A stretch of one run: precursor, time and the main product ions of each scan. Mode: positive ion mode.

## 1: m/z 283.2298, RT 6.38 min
281.172/100|267.210/91|265.249/78|213.069/72|205.174/71|201.107/87|199.979/100|183.111/81|179.014/71|159.100/93

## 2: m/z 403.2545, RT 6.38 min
401.231/100|358.187/33|339.186/30|237.067/40|209.012/36|189.087/32|180.073/35|171.002/33|159.089/30|133.021/32

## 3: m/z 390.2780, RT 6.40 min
388.254/100|387.248/79|301.008/30|297.157/28|297.122/37|251.047/28|179.112/33|175.152/28|167.041/28|149.022/28

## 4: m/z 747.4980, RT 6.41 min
695.335/9|395.190/9|389.268/19|388.261/17|387.250/34|386.235/33|385.234/100|266.125/10|221.071/13|133.106/10

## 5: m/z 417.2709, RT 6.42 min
415.240/90|398.297/73|385.235/72|380.243/67|341.223/100|268.141/68|265.104/72|249.044/68|181.116/70|153.056/71

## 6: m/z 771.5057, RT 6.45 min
741.424/85|589.270/78|481.330/74|413.190/87|405.250/88|403.242/79|401.229/100|357.207/99|343.156/79|237.049/77

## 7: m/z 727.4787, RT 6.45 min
725.409/93|415.281/82|389.265/77|361.232/70|359.213/72|357.196/100|355.183/73|343.218/68|343.152/71|341.203/63

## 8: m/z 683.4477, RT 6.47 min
681.371/54|587.330/53|401.183/61|375.249/52|375.212/55|317.208/100|313.103/65|229.079/56|223.153/59|163.019/59

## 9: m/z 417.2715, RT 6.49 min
415.252/100|397.248/93|376.186/58|375.183/69|368.884/57|275.095/57|253.109/57|219.977/67|135.083/62|99.077/62

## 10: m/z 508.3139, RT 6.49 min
493.281/61|490.281/100|483.280/64|441.160/61|431.275/65|407.176/61|369.209/62|323.147/60|261.154/62|153.135/65

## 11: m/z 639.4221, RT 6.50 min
607.306/100|495.755/82|492.106/84|389.190/82|352.151/77|299.019/84|271.047/97|213.040/80|206.863/76|186.097/77

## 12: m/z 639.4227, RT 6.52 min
583.404/100|486.790/79|448.366/79|425.092/72|386.133/70|373.173/78|329.133/74|297.254/82|276.097/70|259.128/99

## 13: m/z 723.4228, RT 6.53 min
707.411/49|651.179/53|635.334/66|499.284/62|404.245/53|387.246/100|386.231/85|385.238/67|361.231/58|345.205/74

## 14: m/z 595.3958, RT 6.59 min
578.306/99|552.271/84|513.157/80|509.270/86|469.242/95|416.198/87|282.148/87|270.084/80|155.071/100|119.082/76

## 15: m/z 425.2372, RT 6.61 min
423.223/15|388.255/28|387.249/100|231.072/7|229.037/6|222.120/7|154.083/7|137.094/7|110.031/7|107.965/7

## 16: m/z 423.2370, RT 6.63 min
421.260/4|420.274/3|409.203/2|389.251/5|388.252/31|387.250/100|357.923/3|317.134/2|288.925/3|287.239/2

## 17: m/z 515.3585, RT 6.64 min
489.500/25|403.264/44|402.261/100|363.214/25|284.067/22|252.068/25|233.082/23|233.033/26|214.142/37|112.044/22

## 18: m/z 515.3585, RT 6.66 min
426.251/9|415.288/10|404.266/9|403.264/39|402.260/100|360.219/8|276.190/24|261.180/8|217.123/8|141.073/8

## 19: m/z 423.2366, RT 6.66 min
420.279/6|420.184/4|397.067/4|389.256/14|388.253/22|387.250/100|386.188/3|366.178/4|297.122/4|179.069/3

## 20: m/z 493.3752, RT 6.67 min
462.337/27|461.333/32|423.230/22|368.298/17|367.292/40|349.276/16|317.199/16|238.937/15|128.075/21|127.074/100

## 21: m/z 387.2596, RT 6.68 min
385.233/100|371.906/9|338.661/9|329.246/15|301.217/11|253.134/11|241.120/10|193.087/10|165.122/10|100.073/17

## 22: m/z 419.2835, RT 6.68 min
417.259/34|387.250/100|379.665/13|375.182/12|369.253/12|357.172/14|354.703/12|332.148/17|331.148/13|317.175/13

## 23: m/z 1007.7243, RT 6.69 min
893.142/8|759.366/8|517.352/9|516.347/24|515.344/100|461.278/7|421.175/10|402.260/15|247.081/7|167.066/7

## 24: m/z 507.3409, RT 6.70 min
505.315/50|505.282/39|421.218/100|418.223/31|295.125/34|241.111/36|215.069/32|207.092/32|155.064/31|141.049/36

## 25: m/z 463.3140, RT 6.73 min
461.284/95|442.092/77|420.178/79|342.168/82|329.248/90|312.666/74|303.156/100|171.119/86|171.022/82|127.036/79

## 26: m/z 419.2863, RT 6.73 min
417.256/100|387.248/71|329.262/35|290.062/20|277.096/21|241.074/20|231.074/20|175.081/20|155.000/34|97.068/22

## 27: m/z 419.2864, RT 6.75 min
417.258/100|417.219/25|387.247/71|347.252/14|329.239/18|306.174/14|171.056/14|160.084/15|149.023/14|131.017/15

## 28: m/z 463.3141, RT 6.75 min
441.732/96|337.155/62|321.101/65|306.171/75|289.110/76|270.994/67|269.070/77|251.051/70|219.924/100|171.063/63

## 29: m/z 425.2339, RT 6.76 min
423.258/8|423.223/9|389.248/14|388.254/18|387.401/8|387.248/100|369.231/8|277.152/7|229.097/8|179.144/7

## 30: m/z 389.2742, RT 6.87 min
387.250/100|379.195/34|348.184/29|311.261/71|237.119/32|197.096/28|187.113/27|186.069/34|113.055/28|100.076/25

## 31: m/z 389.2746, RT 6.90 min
387.250/100|359.699/25|354.130/22|311.256/27|227.162/23|173.132/23|166.026/27|163.077/23|153.025/27|115.041/22

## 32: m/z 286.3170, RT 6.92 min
284.329/92|271.119/76|269.149/100|260.123/90|222.907/69|219.099/80|209.122/100|189.008/69|171.114/88|133.099/75

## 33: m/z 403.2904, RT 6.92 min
401.264/100|401.228/53|323.220/37|309.181/23|273.107/23|247.094/21|198.103/24|177.088/28|139.040/22|130.054/22

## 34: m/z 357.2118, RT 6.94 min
355.282/100|288.924/6|249.100/5|187.151/5|151.041/5|149.057/6|139.035/4|135.049/5|117.026/5|107.053/4

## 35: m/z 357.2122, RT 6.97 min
355.281/100|340.271/4|340.201/4|264.099/4|177.052/4|165.053/4|152.042/10|148.053/4|134.033/4|67.986/4

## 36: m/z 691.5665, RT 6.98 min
405.286/2|404.282/22|403.281/100|354.872/2|312.258/4|311.254/26

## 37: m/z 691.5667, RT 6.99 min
526.110/2|405.288/4|404.284/37|403.281/100|312.258/7|311.254/24

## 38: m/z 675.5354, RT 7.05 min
673.390/6|391.164/6|390.276/9|389.266/12|387.248/26|379.226/6|312.257/24|311.254/100|266.043/5|223.073/6

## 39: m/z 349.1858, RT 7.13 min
347.252/100|332.271/43|330.138/45|231.159/58|219.208/41|163.113/43|157.094/42|141.134/40|139.077/47|121.100/40

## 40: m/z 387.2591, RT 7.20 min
385.289/47|385.183/31|371.260/20|369.747/21|358.076/21|356.117/20|331.183/19|311.252/100|257.165/20|225.068/20

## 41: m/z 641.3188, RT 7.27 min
549.488/48|445.035/41|404.282/41|373.228/44|319.215/46|318.220/45|313.266/41|311.254/100|294.138/42|197.130/41

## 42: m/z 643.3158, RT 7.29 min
641.303/100|480.716/7|317.233/6|311.249/8|300.211/8|275.145/7|226.957/6|219.025/6|186.080/7|151.108/6

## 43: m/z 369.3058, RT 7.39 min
351.368/80|351.274/79|316.663/100|310.877/83|310.102/79|249.119/81|167.038/80|161.060/77|147.127/80|135.042/80

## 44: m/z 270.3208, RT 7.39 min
251.232/85|245.142/95|225.093/75|222.093/77|211.211/84|209.191/74|205.999/77|203.019/84|147.081/79|96.994/100

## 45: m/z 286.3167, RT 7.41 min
284.328/100|284.286/26|238.098/24|222.901/26|221.154/28|215.078/25|197.029/27|191.173/22|187.144/22|107.066/25

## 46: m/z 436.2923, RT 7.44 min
434.754/77|369.045/90|359.218/76|331.122/100|320.999/84|291.162/85|289.253/76|244.096/85|224.094/76|109.064/95

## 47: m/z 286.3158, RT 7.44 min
284.333/100|263.156/55|256.145/77|243.164/56|210.151/63|207.129/84|176.155/66|156.100/63|146.119/54|127.142/59

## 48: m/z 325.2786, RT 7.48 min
323.226/35|304.173/36|292.084/32|286.276/32|285.271/100|210.081/33|187.157/32|155.003/35|138.075/31|137.059/31

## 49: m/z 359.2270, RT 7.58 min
336.697/85|277.142/81|268.106/70|256.888/70|191.072/100|177.088/74|177.049/70|171.002/76|152.043/89|68.038/86

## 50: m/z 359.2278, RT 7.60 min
325.145/36|272.177/40|244.131/38|203.110/37|191.065/100|177.054/60|165.049/60|158.103/41|147.944/36|126.049/43

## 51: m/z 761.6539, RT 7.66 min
636.539/6|394.323/8|393.318/21|392.312/100|389.259/7|374.305/10|290.204/10|250.176/9|221.176/10|123.046/7

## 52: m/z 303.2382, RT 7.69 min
301.138/52|244.214/58|189.161/81|183.117/62|181.123/55|175.147/100|161.130/71|147.114/70|119.085/99|109.101/59

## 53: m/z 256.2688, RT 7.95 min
220.143/79|217.080/77|211.072/77|194.909/83|191.044/94|156.046/79|130.117/76|117.956/76|111.083/100|108.085/77

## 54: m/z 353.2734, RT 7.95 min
351.284/100|312.874/85|305.264/71|285.171/66|250.185/75|189.098/68|143.991/74|128.012/87|112.118/64|99.079/68

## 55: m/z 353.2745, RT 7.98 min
351.287/100|351.259/44|336.285/41|295.187/42|210.185/38|194.123/52|188.111/39|142.162/49|137.059/46|117.050/42

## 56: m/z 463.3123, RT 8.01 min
461.381/45|460.863/44|460.765/45|445.299/47|425.758/52|416.255/50|365.177/48|353.269/100|236.130/45|187.021/50

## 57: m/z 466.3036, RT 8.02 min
464.312/72|463.295/100|446.240/46|408.309/43|405.271/43|350.211/48|298.172/44|239.137/48|237.109/48|147.081/47

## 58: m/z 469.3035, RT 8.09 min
467.788/22|467.533/40|467.292/53|466.537/100|466.286/29|429.165/15|344.228/15|343.221/23|221.139/16|105.065/16

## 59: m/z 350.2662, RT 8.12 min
348.268/52|332.291/88|322.248/57|313.204/51|295.191/82|239.245/94|223.044/100|205.040/52|183.133/63|131.004/50

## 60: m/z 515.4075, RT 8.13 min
387.242/19|371.267/20|370.778/28|351.255/16|350.757/91|350.257/100|331.212/22|231.142/50|223.045/27|112.029/23

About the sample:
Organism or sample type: Cyanobacteria
Acquired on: maXis
Study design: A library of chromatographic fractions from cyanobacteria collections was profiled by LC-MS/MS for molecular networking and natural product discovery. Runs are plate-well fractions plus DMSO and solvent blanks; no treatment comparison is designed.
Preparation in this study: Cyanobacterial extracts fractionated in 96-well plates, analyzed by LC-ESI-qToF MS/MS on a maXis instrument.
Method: LC-ESI-qToF MS/MS, maXis
Dataset: Cyanobacteria
